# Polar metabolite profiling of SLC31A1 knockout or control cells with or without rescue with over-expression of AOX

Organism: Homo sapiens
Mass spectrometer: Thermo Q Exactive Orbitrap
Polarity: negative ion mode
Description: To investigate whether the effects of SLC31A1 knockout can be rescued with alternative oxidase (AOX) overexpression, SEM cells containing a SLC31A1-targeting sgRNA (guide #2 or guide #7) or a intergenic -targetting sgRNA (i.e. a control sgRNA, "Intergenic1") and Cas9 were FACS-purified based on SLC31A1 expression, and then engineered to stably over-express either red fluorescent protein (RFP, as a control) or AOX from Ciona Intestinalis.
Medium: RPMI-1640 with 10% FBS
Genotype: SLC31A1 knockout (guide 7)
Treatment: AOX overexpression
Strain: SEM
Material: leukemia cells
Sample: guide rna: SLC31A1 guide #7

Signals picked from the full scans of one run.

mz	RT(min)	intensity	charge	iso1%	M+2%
94.981	0.53	2.8e6	-	-	-
94.981	0.72	2.9e6	-	-	-
94.981	1.16	3.1e6	-	-	-
885.557	1.50	3.1e6	1	56	24
325.185	1.50	1.5e6	1	19	-
311.169	1.54	1.5e6	1	15	-
306.986	1.55	9.7e6	-	-	-
283.265	1.55	7.1e6	1	21	2
350.976	1.55	5.9e6	-	-	-
422.997	1.57	1.2e8	1	19	8
379.007	1.57	1.1e8	1	17	8
226.018	1.57	3.9e7	1	10	4
153.997	1.57	2.9e7	1	7	5
333.014	1.57	1.3e7	1	15	15
255.233	1.57	9.8e6	1	18	-
242.013	1.57	6.1e6	1	9	-
847.008	1.57	5.8e6	1	42	-
152.989	1.57	2.3e6	-	-	-
349.009	1.57	1.7e6	1	16	10
454.969	1.57	1.6e6	1	15	-
364.988	1.57	1.6e6	1	19	-
332.006	1.59	2.0e6	-	-	-
374.246	1.62	1.8e6	1	25	3
293.176	1.62	1.7e6	1	18	-
820.576	1.67	1.7e6	-	-	-
547.963	1.87	2.8e6	1	21	40
157.124	1.97	1.8e6	-	-	-
646.989	2.17	3.7e6	1	27	14
94.981	2.17	3.4e6	-	-	-
155.986	2.24	6.6e6	1	7	32
161.036	2.24	1.9e6	-	-	-
138.020	2.24	1.8e6	-	-	-
135.057	2.29	1.7e7	1	7	-
446.972	2.42	1.4e7	1	19	9
147.020	2.42	2.9e6	-	-	-
138.020	2.42	2.3e6	-	-	-
170.002	2.50	5.0e6	1	8	32
122.007	2.50	2.9e6	-	-	-
94.981	2.67	3.5e6	-	-	-
178.992	2.70	6.6e7	1	8	5
148.994	2.70	5.6e7	1	7	4
222.982	2.70	1.4e7	-	-	-
122.007	2.70	3.2e6	1	7	-
147.020	2.70	2.9e6	-	-	-
120.999	2.72	1.5e7	-	-	-
138.020	2.77	2.1e6	-	-	-
150.990	2.88	2.6e6	-	-	-
122.991	2.93	1.6e6	-	-	-
410.961	2.95	3.2e6	-	-	-
170.010	2.98	1.9e6	-	-	-
381.970	2.98	1.6e6	1	16	10
124.994	3.00	1.6e6	-	-	-
458.910	3.05	1.3e7	1	18	16
150.002	3.08	5.3e6	-	-	-
365.976	3.13	4.3e6	1	14	-
110.991	3.15	5.3e6	-	-	-
147.020	3.18	3.1e6	-	-	-
426.938	3.20	1.4e8	1	17	13
338.958	3.20	7.2e6	-	-	-
193.008	3.20	1.5e7	-	-	-
292.965	3.20	9.3e6	-	-	-
164.989	3.20	4.3e6	1	9	-
161.990	3.20	2.0e6	-	-	-
126.968	3.23	1.2e7	-	-	-
186.957	3.23	5.6e6	1	6	-
228.951	3.25	8.3e6	-	-	-
110.991	3.25	7.9e6	-	-	-
153.993	3.25	3.8e6	-	-	-
94.981	3.25	3.5e6	-	-	-
429.936	3.25	3.1e6	-	-	-
122.991	3.28	2.1e7	-	-	-
129.019	3.28	1.2e7	-	-	-
124.994	3.28	5.1e6	-	-	-
184.961	3.30	6.1e7	-	-	-
154.963	3.30	2.8e7	-	-	-
120.999	3.30	1.1e7	-	-	-
111.009	3.33	1.8e6	-	-	-
101.024	3.33	1.6e6	-	-	-
110.991	3.35	1.3e7	-	-	-
258.010	3.35	2.2e6	-	-	-
106.996	3.35	1.8e6	-	-	-
139.989	3.38	7.5e6	-	-	-
258.094	3.38	2.0e6	-	-	-
153.993	3.40	7.2e6	-	-	-
185.965	3.40	4.2e6	-	-	-
257.873	3.40	2.2e6	-	-	-
291.957	3.40	1.7e6	-	-	-
258.004	3.42	2.1e6	-	-	-
87.885	3.43	2.9e6	-	-	-
123.994	3.43	2.4e6	-	-	-
394.931	3.45	2.4e6	-	-	-
122.991	3.47	3.9e7	-	-	-
156.959	3.47	2.8e6	-	-	-
155.967	3.47	1.9e6	-	-	-
257.996	3.50	7.8e6	-	-	-
258.094	3.50	2.8e6	-	-	-
106.996	3.50	2.7e6	-	-	-
259.970	3.50	2.5e6	-	-	-
394.759	3.50	2.4e6	-	-	-
395.180	3.52	1.8e6	-	-	-
153.993	3.52	8.1e6	-	-	-
175.486	3.52	1.9e6	-	-	-
257.970	3.55	9.3e6	-	-	-
382.948	3.55	3.3e6	-	-	-
138.991	3.55	1.7e6	-	-	-
822.915	3.57	4.5e6	-	-	-
123.999	3.57	4.1e6	-	-	-
394.931	3.57	3.3e6	-	-	-
262.988	3.57	2.0e6	-	-	-
257.954	3.59	6.2e6	-	-	-
122.991	3.60	4.3e7	-	-	-
306.957	3.62	1.5e6	-	-	-
153.993	3.65	8.8e6	1	15	9
142.963	3.65	2.0e6	-	-	-
153.988	3.65	1.9e6	-	-	-
257.866	3.65	1.6e6	-	-	-
306.971	3.67	3.4e6	-	-	-
289.954	3.67	3.0e6	-	-	-
215.988	3.67	1.9e6	-	-	-
112.987	3.67	1.8e6	-	-	-
87.997	3.67	1.8e6	-	-	-
153.993	3.70	8.2e6	-	-	-
262.985	3.70	2.4e6	-	-	-
306.967	3.72	3.1e6	-	-	-
154.995	3.72	1.9e6	-	-	-
235.978	3.72	1.7e6	-	-	-
197.977	3.72	1.5e6	-	-	-
307.015	3.74	1.5e6	-	-	-
198.002	3.75	2.4e6	-	-	-
823.917	3.75	1.8e6	-	-	-
169.996	3.75	1.5e6	-	-	-
258.097	3.77	3.0e6	-	-	-
307.004	3.77	2.7e6	-	-	-
394.761	3.79	2.7e6	-	-	-
394.987	3.80	5.0e6	-	-	-
258.087	3.80	3.7e6	-	-	-
194.011	3.80	1.5e6	-	-	-
94.996	3.82	3.8e6	-	-	-
212.018	3.82	2.0e6	-	-	-
353.975	3.82	2.0e6	-	-	-
122.007	3.82	1.5e6	-	-	-
106.996	3.85	4.3e6	-	-	-
184.023	3.85	2.0e6	-	-	-
153.993	3.87	9.1e6	-	-	-
138.991	3.87	2.1e6	-	-	-
111.994	3.87	1.9e6	-	-	-
122.991	3.90	5.2e7	-	-	-
215.988	3.90	1.9e6	-	-	-
256.974	3.92	5.1e6	-	-	-
394.753	3.92	3.3e6	-	-	-
395.171	3.92	3.0e6	-	-	-
197.481	3.92	2.4e6	-	-	-
138.981	3.92	2.2e6	-	-	-
258.019	3.94	2.8e6	-	-	-
107.991	3.95	7.4e6	-	-	-
123.994	3.95	4.2e6	-	-	-
124.994	3.97	1.2e7	-	-	-
258.100	3.99	2.1e6	-	-	-
257.993	4.00	1.4e7	-	-	-
153.993	4.00	9.6e6	-	-	-
352.981	4.00	2.9e6	-	-	-
188.984	4.00	2.0e6	-	-	-
106.996	4.02	4.9e6	-	-	-
87.997	4.02	2.5e6	-	-	-
178.988	4.02	1.9e6	-	-	-
394.897	4.04	3.1e6	-	-	-
122.991	4.05	6.2e7	-	-	-
164.018	4.05	3.6e6	-	-	-
123.986	4.05	3.0e6	-	-	-
189.992	4.05	2.9e6	-	-	-
138.992	4.05	2.6e6	-	-	-
108.003	4.05	2.0e6	-	-	-
258.010	4.07	8.3e6	-	-	-
398.965	4.07	3.5e6	-	-	-
257.995	4.07	1.6e7	-	-	-
153.993	4.07	9.0e6	-	-	-
151.981	4.07	6.0e6	-	-	-
229.960	4.07	4.6e6	-	-	-
197.481	4.07	3.3e6	-	-	-
184.023	4.07	2.2e6	-	-	-
153.989	4.07	2.1e6	-	-	-
243.985	4.07	1.8e6	-	-	-
198.014	4.07	1.8e6	-	-	-
168.046	4.07	1.6e6	-	-	-
257.963	4.10	5.7e6	-	-	-
394.931	4.10	4.5e6	-	-	-
212.018	4.10	1.9e6	-	-	-
153.992	4.12	7.5e6	-	-	-
154.997	4.12	3.2e6	-	-	-
188.984	4.12	2.0e6	-	-	-
175.982	4.12	2.0e6	-	-	-
258.018	4.14	3.4e6	-	-	-
112.987	4.14	2.1e6	-	-	-
258.085	4.16	2.2e6	-	-	-
122.991	4.17	5.6e7	-	-	-
140.982	4.17	1.8e7	-	-	-
203.995	4.17	7.4e6	-	-	-
258.089	4.17	5.1e6	-	-	-
232.986	4.17	4.0e6	-	-	-
257.967	4.19	1.7e7	-	-	-
305.970	4.19	5.1e6	-	-	-
140.990	4.19	2.3e6	-	-	-
122.991	4.22	5.7e7	-	-	-
275.973	4.22	6.2e6	-	-	-
395.050	4.24	1.7e6	-	-	-
138.020	4.24	2.7e7	-	-	-
352.971	4.24	1.5e7	-	-	-
257.970	4.24	1.3e7	-	-	-
394.931	4.24	4.9e6	-	-	-
207.983	4.24	1.7e6	-	-	-
174.984	4.27	2.1e7	-	-	-
153.993	4.27	1.1e7	-	-	-
274.980	4.27	8.9e6	-	-	-
153.989	4.27	2.3e6	-	-	-
229.016	4.27	2.1e6	-	-	-
198.014	4.27	1.7e6	-	-	-
258.100	4.29	2.2e6	-	-	-
155.993	4.29	2.0e7	-	-	-
307.003	4.29	3.7e6	-	-	-
168.046	4.29	3.1e6	-	-	-
257.993	4.32	1.8e7	-	-	-
394.987	4.32	8.9e6	-	-	-
138.991	4.32	2.6e6	-	-	-
305.979	4.32	1.6e6	-	-	-
108.004	4.32	1.5e6	-	-	-
258.010	4.34	8.7e6	-	-	-
259.970	4.34	3.2e6	-	-	-
140.990	4.34	1.5e6	-	-	-
257.959	4.36	1.1e7	-	-	-
110.991	4.37	3.5e7	-	-	-
196.979	4.37	2.3e7	-	-	-
153.993	4.37	1.1e7	1	15	-
184.023	4.37	2.9e6	-	-	-
175.982	4.37	2.0e6	-	-	-
230.995	4.37	1.7e6	-	-	-
422.998	4.37	1.6e6	-	-	-
394.924	4.39	1.0e7	-	-	-
261.980	4.39	2.7e7	-	-	-
123.999	4.39	8.9e6	-	-	-
258.092	4.39	6.6e6	-	-	-
175.486	4.39	3.3e6	-	-	-
197.977	4.39	3.0e6	-	-	-
200.018	4.42	2.2e7	-	-	-
154.996	4.42	3.2e6	-	-	-
112.987	4.42	2.2e6	-	-	-
395.174	4.44	3.4e6	-	-	-
398.959	4.44	5.5e6	-	-	-
138.991	4.44	2.9e6	-	-	-
178.987	4.44	2.2e6	-	-	-
241.974	4.44	1.8e6	-	-	-
150.002	4.44	1.7e6	-	-	-
153.993	4.47	1.0e7	-	-	-
394.763	4.47	3.7e6	-	-	-
395.182	4.49	2.6e6	-	-	-
212.984	4.49	5.8e6	-	-	-
261.995	4.49	4.8e6	-	-	-
262.988	4.49	3.6e6	-	-	-
173.026	4.49	1.8e6	-	-	-
277.991	4.51	3.4e6	-	-	-
135.986	4.52	7.2e6	-	-	-
795.941	4.52	2.1e6	-	-	-
176.018	4.52	1.6e6	-	-	-
138.943	4.52	1.5e6	-	-	-
394.757	4.54	3.9e6	-	-	-
212.018	4.54	2.4e6	-	-	-
215.988	4.54	2.1e6	-	-	-
231.983	4.57	2.7e7	-	-	-
140.982	4.57	1.9e7	-	-	-
257.967	4.57	1.8e7	-	-	-
172.023	4.57	9.8e6	-	-	-
94.996	4.57	5.1e6	-	-	-
198.002	4.57	3.2e6	-	-	-
232.993	4.57	3.0e6	-	-	-
259.970	4.57	2.9e6	-	-	-
257.937	4.57	2.4e6	-	-	-
138.986	4.59	3.9e8	-	-	-
241.974	4.59	1.6e6	-	-	-
395.036	4.61	4.0e6	-	-	-
306.957	4.61	2.5e6	-	-	-
169.992	4.62	1.3e8	1	7	-
257.970	4.62	1.4e7	-	-	-
106.996	4.62	6.0e6	-	-	-
258.097	4.62	4.5e6	-	-	-
134.007	4.62	4.1e6	-	-	-
200.014	4.62	2.2e6	-	-	-
162.002	4.64	5.9e6	-	-	-
138.988	4.64	5.4e6	-	-	-
140.990	4.64	2.7e6	-	-	-
139.023	4.64	2.5e6	-	-	-
235.978	4.64	2.0e6	-	-	-
350.976	4.66	1.4e8	-	-	-
301.012	4.66	6.7e6	-	-	-
232.986	4.66	4.4e6	-	-	-
257.867	4.66	3.6e6	-	-	-
122.994	4.66	1.7e6	-	-	-
88.107	4.66	1.7e6	-	-	-
138.020	4.69	3.1e7	-	-	-
153.992	4.69	9.0e6	-	-	-
244.974	4.69	8.2e6	-	-	-
171.988	4.69	6.1e6	-	-	-
277.995	4.69	5.3e6	-	-	-
234.970	4.69	2.3e6	-	-	-
112.987	4.69	2.2e6	-	-	-
233.982	4.71	1.5e7	1	16	-
122.991	4.71	6.1e7	1	8	-
308.981	4.71	5.3e7	-	-	-
214.987	4.71	4.3e6	-	-	-
87.996	4.71	3.8e6	-	-	-
138.992	4.71	3.5e6	-	-	-
261.974	4.71	3.2e6	-	-	-
353.975	4.71	2.5e6	-	-	-
258.004	4.73	6.7e6	-	-	-
229.987	4.74	3.1e8	-	-	-
228.979	4.74	7.5e6	-	-	-
204.979	4.74	5.4e6	-	-	-
257.874	4.74	5.4e6	-	-	-
395.008	4.76	8.7e6	-	-	-
307.015	4.76	2.2e6	-	-	-
217.987	4.76	6.7e6	-	-	-
215.995	4.76	6.2e6	-	-	-
275.980	4.79	5.8e7	-	-	-
139.989	4.79	2.5e7	-	-	-
232.974	4.79	1.9e7	-	-	-
242.982	4.79	1.7e7	-	-	-
257.970	4.79	1.4e7	-	-	-
216.979	4.79	8.1e6	-	-	-
259.970	4.79	3.6e6	-	-	-
212.018	4.79	3.0e6	-	-	-
184.023	4.79	2.8e6	-	-	-
258.027	4.79	2.2e6	-	-	-
306.844	4.79	1.5e6	-	-	-
398.965	4.81	6.6e6	-	-	-
276.988	4.81	3.3e7	-	-	-
260.988	4.81	2.6e7	-	-	-
257.872	4.81	6.6e6	-	-	-
162.002	4.81	6.3e6	-	-	-
214.995	4.81	3.6e6	-	-	-
124.987	4.81	3.5e6	-	-	-
202.987	4.81	2.9e6	-	-	-
243.985	4.81	2.5e6	-	-	-
168.046	4.81	2.4e6	-	-	-
394.897	4.83	4.8e6	-	-	-
307.989	4.84	7.5e7	-	-	-
257.967	4.84	1.8e7	-	-	-
227.005	4.84	1.7e7	-	-	-
87.885	4.84	1.7e7	-	-	-
123.999	4.84	9.6e6	-	-	-
277.976	4.84	5.6e6	-	-	-
394.758	4.84	4.3e6	-	-	-
225.997	4.84	3.3e6	-	-	-
188.984	4.84	2.7e6	-	-	-
108.004	4.84	1.6e6	-	-	-
213.987	4.84	1.6e6	-	-	-
306.949	4.86	3.0e6	-	-	-
790.943	4.86	3.6e8	1	37	23
794.941	4.86	9.9e6	-	-	-
153.993	4.86	9.2e6	-	-	-
258.977	4.86	9.0e6	-	-	-
245.982	4.86	8.9e6	-	-	-
201.992	4.86	8.0e6	-	-	-
87.997	4.86	5.5e6	-	-	-
185.969	4.86	5.4e6	-	-	-
138.989	4.86	4.5e6	-	-	-
215.988	4.86	2.3e6	-	-	-
88.106	4.86	1.9e6	-	-	-
398.959	4.88	5.2e6	-	-	-
351.979	4.89	2.2e7	-	-	-
199.010	4.89	1.7e7	-	-	-
394.939	4.89	1.6e7	-	-	-
226.009	4.89	5.6e6	-	-	-
306.967	4.89	4.7e6	-	-	-
139.985	4.89	3.4e6	-	-	-
201.002	4.89	2.5e6	-	-	-
302.015	4.89	1.7e6	-	-	-
260.993	4.91	3.5e7	-	-	-
394.913	4.91	1.2e7	-	-	-
110.991	4.91	3.8e7	-	-	-
154.985	4.91	1.1e7	-	-	-
230.982	4.91	8.8e6	-	-	-
171.015	4.91	6.1e6	-	-	-
212.018	4.91	2.6e6	-	-	-
189.979	4.91	2.3e6	-	-	-
241.974	4.91	2.0e6	-	-	-
140.991	4.91	1.8e6	-	-	-
397.964	4.93	2.9e7	-	-	-
395.020	4.93	1.2e7	-	-	-
321.985	4.93	2.6e6	-	-	-
257.937	4.93	2.2e6	-	-	-
303.975	4.94	4.9e7	1	15	-
231.990	4.94	2.7e7	-	-	-
205.987	4.94	1.3e7	-	-	-
154.963	4.94	6.6e6	-	-	-
175.010	4.94	5.3e6	-	-	-
205.974	4.94	3.0e6	-	-	-
176.984	4.94	1.8e6	-	-	-
200.013	4.94	1.7e6	-	-	-
395.969	4.96	3.6e8	-	-	-
306.986	4.96	5.7e8	-	-	-
259.978	4.96	2.5e8	-	-	-
396.961	4.96	1.8e8	-	-	-
